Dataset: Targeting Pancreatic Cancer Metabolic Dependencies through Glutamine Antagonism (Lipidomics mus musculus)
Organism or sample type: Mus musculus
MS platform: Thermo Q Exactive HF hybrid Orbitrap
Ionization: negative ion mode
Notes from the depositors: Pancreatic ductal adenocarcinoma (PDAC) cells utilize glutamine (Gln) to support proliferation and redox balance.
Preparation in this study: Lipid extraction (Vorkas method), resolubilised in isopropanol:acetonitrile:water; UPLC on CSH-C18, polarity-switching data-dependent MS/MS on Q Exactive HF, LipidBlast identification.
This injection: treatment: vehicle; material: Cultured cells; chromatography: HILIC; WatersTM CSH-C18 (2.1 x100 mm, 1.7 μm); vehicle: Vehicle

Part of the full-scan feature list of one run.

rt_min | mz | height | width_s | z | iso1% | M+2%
0.13 | 660.9600 | 4.3e4 | 5 | - | - | -
0.13 | 596.9637 | 3.8e4 | 5 | - | - | -
0.13 | 430.9776 | 3.8e4 | 5 | - | - | -
0.13 | 494.9739 | 1.3e4 | 5 | - | - | -
0.13 | 448.9681 | 9.2e3 | 9 | - | - | -
0.15 | 1565.9654 | 6.6e4 | 9 | 1 | 36 | 7
0.15 | 1465.9719 | 6.6e4 | 9 | 1 | 33 | 7
0.15 | 1665.9599 | 5.7e4 | 9 | 1 | 35 | 8
0.15 | 1365.9774 | 5.0e4 | 7 | 1 | 33 | 10
0.15 | 1265.9838 | 3.3e4 | 7 | 1 | 31 | -
0.15 | 381.1097 | 2.1e4 | 7 | - | - | -
0.15 | 1165.9901 | 1.8e4 | 11 | 1 | 30 | -
0.15 | 379.1092 | 1.7e4 | 6 | 1 | 42 | -
0.15 | 377.1094 | 1.1e4 | 7 | - | - | -
0.18 | 377.2735 | 4.5e4 | 47 | 1 | 20 | -
0.18 | 1765.9531 | 3.1e4 | 9 | 1 | 43 | -
0.18 | 494.1067 | 2.6e4 | 6 | - | - | -
0.18 | 492.1096 | 2.4e4 | 6 | - | - | -
0.18 | 1865.9469 | 1.3e4 | 10 | 1 | 32 | -
0.18 | 502.1385 | 6.9e3 | 6 | - | - | -
0.18 | 372.9907 | 6.9e3 | 17 | - | - | -
0.18 | 404.8968 | 6.3e3 | 6 | - | - | -
0.34 | 1479.9881 | 7.5e3 | 25 | - | - | -
0.34 | 1579.9812 | 7.3e3 | 32 | 1 | 34 | -
0.34 | 1679.9760 | 6.5e3 | 27 | - | - | -
0.45 | 352.9785 | 1.0e4 | 45 | - | - | -
0.47 | 593.1621 | 9.4e3 | 8 | 1 | 44 | -
0.58 | 420.9661 | 9.1e3 | 50 | - | - | -
0.60 | 350.9362 | 7.3e3 | 42 | - | - | -
0.63 | 434.9815 | 1.0e4 | 47 | - | - | -
0.63 | 448.9972 | 7.3e3 | 46 | - | - | -
0.71 | 385.3078 | 1.4e4 | 5 | - | - | -
0.76 | 366.9940 | 8.8e3 | 47 | - | - | -
0.82 | 411.3235 | 1.3e4 | 5 | - | - | -
0.86 | 426.9828 | 1.2e4 | 47 | - | - | -
0.89 | 358.9954 | 1.7e4 | 46 | - | - | -
0.89 | 440.9986 | 1.2e4 | 46 | - | - | -
0.97 | 412.9674 | 6.9e3 | 50 | - | - | -
1.00 | 473.2833 | 2.0e4 | 4 | - | - | -
1.00 | 508.9860 | 8.0e3 | 46 | - | - | -
1.06 | 373.0110 | 1.2e4 | 41 | - | - | -
1.11 | 386.0177 | 6.0e4 | 4 | - | - | -
1.11 | 686.0165 | 4.9e4 | 5 | - | - | -
1.11 | 443.9757 | 2.2e4 | 4 | - | - | -
1.11 | 388.0147 | 2.0e4 | 7 | - | - | -
1.11 | 743.9754 | 1.9e4 | 4 | - | - | -
1.11 | 391.0184 | 1.6e4 | 4 | - | - | -
1.11 | 587.0308 | 1.0e4 | 8 | - | - | -
1.13 | 662.1036 | 2.8e4 | 9 | 1 | 18 | -
1.13 | 778.0211 | 1.6e4 | 5 | - | - | -
1.13 | 664.1194 | 1.5e4 | 8 | - | - | -
1.13 | 780.0182 | 1.4e4 | 4 | - | - | -
1.13 | 535.0378 | 9.0e3 | 7 | - | - | -
1.13 | 376.0437 | 7.1e3 | 8 | - | - | -
1.15 | 675.7595 | 6.9e4 | 5 | - | - | -
1.15 | 540.0547 | 6.7e4 | 8 | 1 | 16 | -
1.15 | 698.0802 | 5.8e4 | 7 | 1 | 21 | 34
1.15 | 398.8502 | 5.5e4 | 7 | - | - | -
1.15 | 565.0488 | 4.9e4 | 7 | 1 | 17 | -
1.15 | 720.0623 | 4.2e4 | 8 | 1 | 25 | 29
1.15 | 360.0720 | 4.2e4 | 5 | 1 | 19 | -
1.15 | 779.7896 | 4.0e4 | 5 | - | - | -
1.15 | 371.0600 | 3.8e4 | 7 | - | - | -
1.15 | 613.1411 | 3.7e4 | 7 | 1 | 22 | -
1.15 | 670.7227 | 3.3e4 | 7 | - | - | -
1.15 | 648.7406 | 3.1e4 | 5 | - | - | -
1.15 | 576.0317 | 3.0e4 | 5 | 1 | 22 | 26
1.15 | 378.0981 | 2.9e4 | 5 | - | - | -
1.15 | 362.0513 | 2.7e4 | 7 | - | - | -
1.15 | 352.2135 | 1.8e4 | 8 | - | - | -
1.15 | 612.7634 | 1.6e4 | 5 | - | - | -
1.15 | 399.0467 | 1.4e4 | 7 | - | - | -
1.15 | 411.1098 | 1.3e4 | 7 | - | - | -
1.15 | 392.1681 | 1.3e4 | 5 | - | - | -
1.15 | 611.1458 | 1.3e4 | 5 | - | - | -
1.15 | 672.7197 | 1.2e4 | 5 | - | - | -
1.15 | 558.0654 | 1.0e4 | 7 | - | - | -
1.15 | 784.1520 | 7.5e3 | 8 | - | - | -
1.15 | 1066.3257 | 6.8e3 | 5 | - | - | -
1.17 | 742.2198 | 7.2e4 | 5 | - | - | -
1.17 | 409.9871 | 3.7e4 | 5 | - | - | -
1.17 | 407.9900 | 3.7e4 | 5 | - | - | -
1.17 | 838.0073 | 3.3e4 | 9 | - | - | -
1.17 | 371.1051 | 1.8e4 | 5 | - | - | -
1.17 | 371.1573 | 1.5e4 | 5 | - | - | -
1.17 | 358.1989 | 1.2e4 | 5 | - | - | -
1.17 | 385.0757 | 9.3e3 | 5 | - | - | -
1.17 | 404.0445 | 8.1e3 | 5 | - | - | -
1.17 | 411.0082 | 7.3e3 | 5 | - | - | -
1.19 | 467.9456 | 4.1e4 | 5 | - | - | -
1.19 | 469.9426 | 2.5e4 | 5 | - | - | -
1.19 | 379.1014 | 2.1e4 | 5 | - | - | -
1.19 | 390.1711 | 1.2e4 | 5 | - | - | -
1.19 | 385.1731 | 8.5e3 | 7 | - | - | -
1.26 | 430.9694 | 7.2e4 | 4 | - | - | -
1.26 | 498.9570 | 5.3e4 | 6 | - | - | -
1.26 | 456.9930 | 4.7e4 | 4 | - | - | -
1.26 | 662.9641 | 4.6e4 | 7 | - | - | -
1.26 | 580.9606 | 4.4e4 | 6 | - | - | -
1.26 | 648.9487 | 4.1e4 | 7 | - | - | -
1.26 | 717.0184 | 4.0e4 | 7 | - | - | -
1.26 | 730.9518 | 3.2e4 | 6 | - | - | -
1.26 | 678.9381 | 3.1e4 | 7 | - | - | -
1.26 | 374.9900 | 2.5e4 | 9 | - | - | -
1.26 | 596.9344 | 2.4e4 | 7 | - | - | -
1.26 | 785.0062 | 2.4e4 | 13 | - | - | -
1.26 | 746.9258 | 2.3e4 | 7 | - | - | -
1.26 | 636.9740 | 2.2e4 | 10 | - | - | -
1.26 | 664.9221 | 2.0e4 | 9 | - | - | -
1.26 | 812.9543 | 1.9e4 | 7 | - | - | -
1.26 | 828.9286 | 1.9e4 | 7 | - | - | -
1.26 | 514.9309 | 1.8e4 | 7 | - | - | -
1.26 | 798.9405 | 1.6e4 | 9 | - | - | -
1.26 | 732.9103 | 1.4e4 | 10 | - | - | -
1.26 | 582.9190 | 1.4e4 | 10 | - | - | -
1.28 | 512.0715 | 6.9e4 | 7 | - | - | -
1.28 | 920.9611 | 6.8e4 | 6 | 1 | 30 | -
1.28 | 919.0030 | 6.6e4 | 5 | - | - | -
1.28 | 800.9592 | 6.3e4 | 5 | - | - | -
1.28 | 486.9617 | 5.6e4 | 5 | - | - | -
1.28 | 1002.9632 | 5.4e4 | 5 | - | - | -
1.28 | 890.9715 | 5.1e4 | 6 | - | - | -
1.28 | 936.9345 | 5.0e4 | 6 | - | - | -
1.28 | 594.0752 | 5.0e4 | 6 | - | - | -
1.28 | 635.0148 | 4.9e4 | 6 | - | - | -
1.28 | 868.9470 | 4.9e4 | 6 | - | - | -
1.28 | 988.9475 | 4.8e4 | 6 | - | - | -
1.28 | 428.9409 | 4.7e4 | 10 | - | - | -
1.28 | 986.9892 | 4.4e4 | 5 | - | - | -
1.28 | 416.0531 | 4.3e4 | 6 | - | - | -
1.28 | 409.1410 | 4.1e4 | 34 | - | - | -
1.28 | 950.9499 | 4.1e4 | 5 | - | - | -
1.28 | 404.9587 | 3.7e4 | 5 | - | - | -
1.28 | 498.0562 | 3.7e4 | 7 | - | - | -
1.28 | 472.9461 | 3.4e4 | 6 | - | - | -
1.28 | 580.0593 | 3.4e4 | 6 | - | - | -
1.28 | 500.9988 | 3.2e4 | 9 | - | - | -
1.28 | 1070.9512 | 2.8e4 | 6 | - | - | -
1.28 | 418.9954 | 2.8e4 | 7 | - | - | -
1.28 | 505.3755 | 2.5e4 | 6 | - | - | -
1.28 | 404.9796 | 2.2e4 | 7 | - | - | -
1.28 | 568.9859 | 2.2e4 | 6 | - | - | -
1.28 | 486.9827 | 2.0e4 | 6 | - | - | -
1.28 | 418.0322 | 1.9e4 | 6 | - | - | -
1.28 | 800.9806 | 1.9e4 | 6 | - | - | -
1.28 | 500.0348 | 1.8e4 | 7 | - | - | -
1.28 | 718.9773 | 1.8e4 | 9 | - | - | -
1.28 | 732.9926 | 1.8e4 | 7 | - | - | -
1.28 | 814.9134 | 1.7e4 | 7 | - | - | -
1.28 | 463.3286 | 1.5e4 | 13 | - | - | -
1.28 | 802.9187 | 1.5e4 | 7 | - | - | -
1.28 | 880.9413 | 1.5e4 | 6 | - | - | -
1.28 | 593.1616 | 1.3e4 | 11 | - | - | -
1.28 | 884.9215 | 1.2e4 | 6 | - | - | -
1.28 | 1138.9397 | 1.2e4 | 6 | - | - | -
1.28 | 1054.9772 | 1.1e4 | 6 | - | - | -
1.31 | 906.9450 | 7.1e4 | 6 | 1 | 33 | -
1.31 | 786.9439 | 6.9e4 | 6 | - | - | -
1.31 | 704.9408 | 6.8e4 | 6 | - | - | -
1.31 | 808.9681 | 6.4e4 | 9 | - | - | -
1.31 | 772.9287 | 6.0e4 | 7 | - | - | -
1.31 | 690.9249 | 5.7e4 | 7 | - | - | -
1.31 | 622.9372 | 5.7e4 | 7 | - | - | -
1.31 | 854.9314 | 4.6e4 | 6 | - | - | -
1.31 | 922.9188 | 4.4e4 | 7 | - | - | -
1.31 | 974.9325 | 4.1e4 | 7 | - | - | -
1.31 | 876.9555 | 3.4e4 | 7 | - | - | -
1.31 | 972.9747 | 3.0e4 | 6 | - | - | -
1.31 | 1056.9348 | 2.8e4 | 6 | - | - | -
1.31 | 958.9589 | 2.1e4 | 6 | - | - | -
1.31 | 788.9039 | 1.8e4 | 9 | - | - | -
1.31 | 720.9158 | 1.7e4 | 7 | - | - | -
1.31 | 870.9066 | 1.4e4 | 7 | - | - | -
1.31 | 866.9259 | 1.1e4 | 9 | - | - | -
1.31 | 393.1251 | 8.8e3 | 24 | - | - | -
1.34 | 480.9545 | 6.8e4 | 10 | 1 | 12 | -
1.34 | 728.9234 | 6.0e4 | 8 | - | - | -
1.34 | 892.9293 | 5.8e4 | 7 | - | - | -
1.34 | 630.9458 | 5.4e4 | 9 | - | - | -
1.34 | 646.9199 | 5.3e4 | 9 | - | - | -
1.34 | 712.9493 | 5.3e4 | 6 | - | - | -
1.34 | 676.9093 | 5.2e4 | 6 | - | - | -
1.34 | 840.9163 | 5.1e4 | 7 | - | - | -
1.34 | 608.9219 | 5.1e4 | 6 | - | - | -
1.34 | 758.9128 | 4.9e4 | 7 | - | - | -
1.34 | 794.9526 | 4.8e4 | 7 | - | - | -
1.34 | 878.9141 | 4.6e4 | 6 | - | - | -
1.34 | 540.9339 | 4.5e4 | 7 | - | - | -
1.34 | 826.9005 | 4.4e4 | 6 | - | - | -
1.34 | 360.9535 | 4.4e4 | 9 | - | - | -
1.34 | 908.9033 | 3.6e4 | 7 | - | - | -
1.34 | 744.8975 | 3.6e4 | 4 | - | - | -
1.34 | 594.9063 | 3.1e4 | 6 | - | - | -
1.34 | 548.9423 | 3.1e4 | 9 | - | - | -
1.34 | 526.9182 | 3.0e4 | 9 | - | - | -
1.34 | 564.9163 | 3.0e4 | 6 | - | - | -
1.34 | 398.9513 | 2.9e4 | 10 | - | - | -
1.34 | 862.9403 | 2.8e4 | 7 | - | - | -
1.34 | 714.9073 | 2.7e4 | 6 | - | - | -
1.34 | 976.8904 | 2.6e4 | 6 | - | - | -
1.34 | 407.1405 | 2.4e4 | 39 | - | - | -
1.34 | 812.8852 | 2.3e4 | 6 | - | - | -
1.34 | 856.8903 | 2.1e4 | 7 | - | - | -
1.34 | 616.9301 | 1.8e4 | 7 | - | - | -
1.34 | 774.8881 | 1.7e4 | 9 | - | - | -
1.34 | 466.9389 | 1.7e4 | 9 | - | - | -
1.34 | 698.9336 | 1.7e4 | 6 | - | - | -
1.34 | 458.9308 | 1.6e4 | 6 | - | - | -
1.34 | 842.8754 | 1.6e4 | 9 | - | - | -
1.34 | 405.1407 | 1.2e4 | 47 | - | - | -
1.34 | 784.9248 | 1.1e4 | 10 | - | - | -
1.34 | 770.9907 | 9.2e3 | 10 | - | - | -
1.36 | 496.9287 | 5.0e4 | 8 | - | - | -
1.36 | 796.9111 | 3.7e4 | 6 | - | - | -
1.36 | 662.8937 | 2.6e4 | 8 | - | - | -
1.36 | 632.9043 | 1.5e4 | 6 | - | - | -
1.36 | 512.9025 | 1.5e4 | 6 | - | - | -
1.36 | 414.9255 | 1.3e4 | 6 | - | - | -
1.36 | 554.9706 | 1.2e4 | 11 | - | - | -
1.36 | 704.9615 | 1.0e4 | 6 | - | - | -
1.36 | 702.9213 | 9.1e3 | 11 | - | - | -
1.36 | 622.9587 | 8.2e3 | 5 | - | - | -
1.36 | 425.1039 | 7.2e3 | 17 | - | - | -
1.36 | 800.8985 | 7.2e3 | 4 | - | - | -
1.38 | 406.1422 | 7.4e3 | 43 | - | - | -
1.38 | 384.1824 | 6.9e3 | 8 | - | - | -
1.38 | 402.9384 | 6.7e3 | 5 | - | - | -
1.38 | 373.1062 | 6.6e3 | 4 | - | - | -
1.40 | 411.1607 | 7.3e4 | 11 | 1 | 33 | 4
1.40 | 408.1427 | 1.1e4 | 40 | - | - | -
1.40 | 432.1821 | 7.2e3 | 7 | - | - | -
1.42 | 510.2293 | 1.6e4 | 11 | 1 | 35 | -
1.42 | 362.1768 | 8.1e3 | 7 | - | - | -
1.45 | 541.2431 | 7.4e3 | 8 | - | - | -
1.47 | 404.1874 | 4.3e4 | 12 | 1 | 31 | 6
1.47 | 354.9479 | 2.8e4 | 5 | - | - | -
1.47 | 398.8816 | 1.6e4 | 5 | - | - | -
1.47 | 413.2453 | 6.4e3 | 8 | - | - | -
1.49 | 397.1086 | 1.7e4 | 20 | 1 | 32 | -
1.49 | 455.2561 | 1.2e4 | 8 | 1 | 38 | -
1.51 | 354.0617 | 1.4e4 | 50 | - | - | -
1.51 | 375.1794 | 1.3e4 | 8 | 1 | 21 | -
1.53 | 361.1639 | 1.3e4 | 8 | - | - | -
1.53 | 376.0438 | 6.6e3 | 41 | - | - | -
1.53 | 351.1350 | 6.4e3 | 7 | - | - | -
1.56 | 374.2455 | 4.1e4 | 8 | 1 | 23 | -
1.56 | 378.1540 | 2.2e4 | 8 | - | - | -
1.56 | 437.2412 | 1.0e4 | 8 | - | - | -
1.56 | 420.2512 | 6.9e3 | 8 | 1 | 26 | -
1.58 | 382.1312 | 5.2e4 | 9 | 1 | 20 | 5
1.58 | 365.1408 | 3.4e4 | 8 | 1 | 22 | -
1.58 | 355.1122 | 2.1e4 | 8 | 1 | 17 | 41
1.58 | 501.1354 | 2.0e4 | 8 | 1 | 34 | -
1.58 | 447.1443 | 1.4e4 | 16 | 1 | 23 | -
1.58 | 417.1031 | 1.2e4 | 9 | - | - | -
1.58 | 409.1672 | 9.7e3 | 16 | 1 | 26 | -
1.60 | 477.2688 | 2.1e4 | 8 | 1 | 34 | -
1.62 | 362.1627 | 1.1e4 | 10 | - | - | -
1.62 | 409.1088 | 6.6e3 | 9 | 1 | 38 | -
1.64 | 593.2745 | 1.1e4 | 10 | 1 | 28 | -
1.66 | 643.2904 | 1.7e4 | 8 | 1 | 33 | -
1.66 | 553.8759 | 1.7e4 | 5 | - | - | -
1.66 | 539.8601 | 8.7e3 | 5 | - | - | -
1.66 | 494.3859 | 6.7e3 | 8 | - | - | -
1.66 | 532.9263 | 6.6e3 | 16 | - | - | -
1.69 | 569.2743 | 5.4e4 | 9 | 1 | 29 | 4
1.69 | 423.1830 | 2.1e4 | 9 | 1 | 23 | -
1.69 | 564.2621 | 8.5e3 | 8 | - | - | -
1.69 | 623.3459 | 7.8e3 | 7 | 1 | 47 | -
1.69 | 494.2533 | 7.5e3 | 9 | 1 | 22 | -
1.69 | 421.1559 | 6.6e3 | 8 | - | - | -
1.71 | 369.1277 | 7.1e4 | 9 | 1 | 16 | 36
1.71 | 619.2901 | 5.5e4 | 9 | 1 | 33 | -
1.71 | 461.1600 | 4.5e4 | 9 | 1 | 25 | 4
1.71 | 431.1185 | 4.2e4 | 9 | 1 | 18 | 10
1.71 | 645.3278 | 3.2e4 | 7 | 1 | 39 | 8
1.71 | 543.1631 | 2.6e4 | 9 | 1 | 24 | -
1.71 | 529.1474 | 1.7e4 | 9 | 1 | 21 | -
1.71 | 451.1310 | 1.4e4 | 9 | 1 | 22 | 29
1.71 | 359.1885 | 1.1e4 | 17 | 1 | 30 | -
1.71 | 663.2931 | 1.1e4 | 9 | 1 | 30 | -
1.71 | 611.1509 | 1.1e4 | 9 | 1 | 28 | -
1.71 | 431.1279 | 9.2e3 | 8 | - | - | -
1.71 | 454.1054 | 8.4e3 | 9 | - | - | -
1.71 | 519.1183 | 7.9e3 | 9 | - | - | -
1.71 | 453.1007 | 7.7e3 | 9 | - | - | -
1.71 | 469.1584 | 7.5e3 | 9 | - | - | -
1.71 | 560.1533 | 6.4e3 | 17 | - | - | -
1.73 | 555.2737 | 1.5e4 | 9 | 1 | 32 | -
1.73 | 478.1500 | 1.2e4 | 8 | 1 | 19 | -
1.73 | 367.2444 | 1.1e4 | 64 | - | - | -
1.73 | 625.1665 | 9.9e3 | 21 | 1 | 29 | -
1.73 | 535.1036 | 8.1e3 | 9 | - | - | -
1.75 | 481.2578 | 1.4e4 | 9 | 1 | 34 | -
1.75 | 373.2035 | 1.1e4 | 20 | - | - | -
1.77 | 376.1780 | 1.1e4 | 10 | - | - | -
1.80 | 595.2902 | 3.3e4 | 10 | 1 | 33 | 9
1.80 | 593.1618 | 2.6e4 | 9 | 1 | 37 | -
1.82 | 428.2447 | 1.1e4 | 9 | 1 | 28 | -
1.84 | 388.1561 | 2.4e4 | 9 | 1 | 23 | -
1.84 | 382.2757 | 2.2e4 | 8 | 1 | 33 | -
1.86 | 445.1342 | 3.6e4 | 10 | 1 | 18 | 10
1.86 | 390.3232 | 9.4e3 | 8 | 1 | 19 | -
1.86 | 445.1437 | 9.0e3 | 10 | 1 | 18 | -
1.86 | 549.1194 | 8.7e3 | 9 | 1 | 53 | -
1.86 | 468.1210 | 7.7e3 | 10 | - | - | -
1.86 | 507.2734 | 6.7e3 | 9 | - | - | -
1.86 | 653.1981 | 6.2e3 | 9 | - | - | -
1.88 | 383.1435 | 5.8e4 | 10 | 1 | 18 | 34
1.88 | 475.1754 | 4.1e4 | 20 | 1 | 21 | 5
1.88 | 489.1912 | 3.6e4 | 9 | 1 | 25 | 8
1.88 | 673.3593 | 2.2e4 | 8 | 1 | 40 | -
1.88 | 557.1788 | 2.2e4 | 10 | 1 | 26 | -
1.88 | 437.1985 | 1.4e4 | 10 | 1 | 18 | -
1.88 | 465.1466 | 1.2e4 | 10 | - | - | -
1.88 | 639.1825 | 1.1e4 | 12 | 1 | 33 | -
1.88 | 492.1657 | 9.5e3 | 12 | 1 | 27 | -
1.88 | 539.8603 | 8.7e3 | 10 | - | - | -
1.88 | 423.1527 | 7.4e3 | 8 | - | - | -
1.88 | 547.1501 | 6.2e3 | 9 | - | - | -
1.91 | 390.1937 | 7.4e3 | 8 | - | - | -
1.91 | 467.1160 | 7.0e3 | 9 | - | - | -
1.93 | 387.2192 | 7.7e3 | 13 | 1 | 25 | -
1.95 | 381.2804 | 3.5e4 | 8 | 1 | 31 | -
1.97 | 485.0693 | 1.4e4 | 9 | - | - | -
1.99 | 381.1137 | 2.2e4 | 16 | 1 | 33 | -
1.99 | 485.2831 | 1.1e4 | 8 | 1 | 36 | -
2.01 | 366.9937 | 1.2e4 | 12 | - | - | -
2.01 | 358.1514 | 7.7e3 | 12 | - | - | -
2.01 | 374.2389 | 7.5e3 | 9 | - | - | -
2.01 | 352.2131 | 7.3e3 | 10 | - | - | -
2.01 | 703.3090 | 6.6e3 | 6 | - | - | -
2.03 | 428.2764 | 7.3e4 | 8 | 1 | 28 | -
2.03 | 384.2678 | 6.4e4 | 8 | 1 | 21 | 35
2.03 | 411.2867 | 5.6e4 | 6 | 1 | 25 | -
2.03 | 455.3129 | 4.1e4 | 6 | 1 | 26 | -
2.03 | 438.3227 | 3.2e4 | 5 | 1 | 32 | -
2.03 | 425.3021 | 3.2e4 | 6 | 1 | 22 | -
2.03 | 376.2260 | 2.8e4 | 13 | 1 | 25 | -
2.03 | 679.3086 | 2.5e4 | 10 | 1 | 37 | -
2.03 | 421.2997 | 2.3e4 | 8 | - | - | -
2.03 | 550.2436 | 2.1e4 | 9 | 1 | 26 | -
2.03 | 491.3597 | 1.7e4 | 9 | 1 | 45 | -
2.03 | 424.3068 | 1.5e4 | 6 | - | - | -
2.03 | 441.2970 | 1.5e4 | 6 | - | - | -
2.03 | 757.6106 | 1.4e4 | 6 | 1 | 41 | -
2.03 | 452.3381 | 1.3e4 | 6 | 1 | 41 | -
2.03 | 640.4953 | 1.3e4 | 6 | - | - | -
2.03 | 626.4796 | 1.2e4 | 6 | 1 | 40 | -
2.03 | 439.2815 | 1.2e4 | 6 | - | - | -
2.03 | 419.3203 | 1.1e4 | 8 | - | - | -
2.03 | 437.0796 | 1.1e4 | 8 | - | - | -
2.03 | 433.3357 | 1.1e4 | 12 | - | - | -
2.03 | 771.6267 | 1.1e4 | 5 | - | - | -
2.03 | 463.2487 | 9.8e3 | 8 | - | - | -
2.03 | 373.0453 | 9.2e3 | 13 | - | - | -
2.03 | 739.4440 | 8.7e3 | 8 | - | - | -
2.03 | 831.5550 | 8.6e3 | 6 | - | - | -
2.03 | 351.0840 | 8.0e3 | 6 | - | - | -
2.03 | 665.2931 | 7.7e3 | 12 | 1 | 50 | -
2.03 | 447.0640 | 7.7e3 | 9 | - | - | -
2.03 | 371.0661 | 7.6e3 | 8 | - | - | -
2.03 | 700.9088 | 6.5e3 | 12 | - | - | -
2.06 | 571.2893 | 6.2e4 | 8 | 1 | 28 | -
2.06 | 398.2833 | 5.6e4 | 8 | 1 | 31 | 41
2.06 | 702.5144 | 3.6e4 | 7 | 1 | 36 | -
2.06 | 449.3132 | 3.0e4 | 8 | - | - | -
2.06 | 688.4988 | 3.0e4 | 7 | 1 | 47 | -
2.06 | 553.8753 | 2.8e4 | 9 | - | - | -
2.06 | 539.8597 | 2.3e4 | 5 | 1 | 15 | -
2.06 | 505.3754 | 2.0e4 | 9 | 1 | 31 | -
2.06 | 401.2577 | 1.7e4 | 8 | 1 | 21 | 21
2.06 | 463.3283 | 1.6e4 | 10 | 1 | 21 | -
2.06 | 698.9119 | 1.6e4 | 12 | - | - | -
2.06 | 451.8435 | 1.3e4 | 10 | - | - | -
2.06 | 455.0137 | 1.2e4 | 9 | - | - | -
2.06 | 564.2593 | 1.2e4 | 9 | - | - | -
2.06 | 387.0264 | 1.1e4 | 8 | - | - | -
2.06 | 770.5021 | 9.3e3 | 8 | 1 | 42 | -
2.06 | 446.2679 | 9.0e3 | 8 | - | - | -
2.06 | 536.2278 | 8.7e3 | 8 | - | - | -
2.06 | 460.2743 | 7.7e3 | 8 | - | - | -
2.06 | 525.8439 | 7.6e3 | 10 | - | - | -
2.06 | 446.2586 | 7.4e3 | 8 | - | - | -
2.06 | 549.8812 | 7.1e3 | 8 | - | - | -
2.06 | 469.8542 | 7.0e3 | 12 | - | - | -
2.06 | 436.3432 | 6.7e3 | 6 | - | - | -
2.06 | 512.2995 | 6.7e3 | 10 | - | - | -
2.06 | 521.2758 | 6.6e3 | 9 | - | - | -
2.06 | 567.2339 | 6.4e3 | 9 | - | - | -
2.06 | 553.9116 | 6.3e3 | 10 | - | - | -
2.08 | 522.2840 | 4.2e4 | 9 | 1 | 33 | -
2.08 | 705.4891 | 1.8e4 | 8 | 1 | 54 | -
2.08 | 526.3153 | 1.5e4 | 9 | 1 | 41 | -
2.08 | 678.4704 | 1.2e4 | 5 | - | - | -
2.08 | 353.2159 | 1.0e4 | 14 | - | - | -
2.08 | 525.2640 | 8.7e3 | 9 | - | - | -
2.08 | 438.2651 | 7.3e3 | 8 | - | - | -
2.08 | 409.2449 | 7.0e3 | 12 | - | - | -
2.08 | 478.2942 | 6.8e3 | 9 | - | - | -
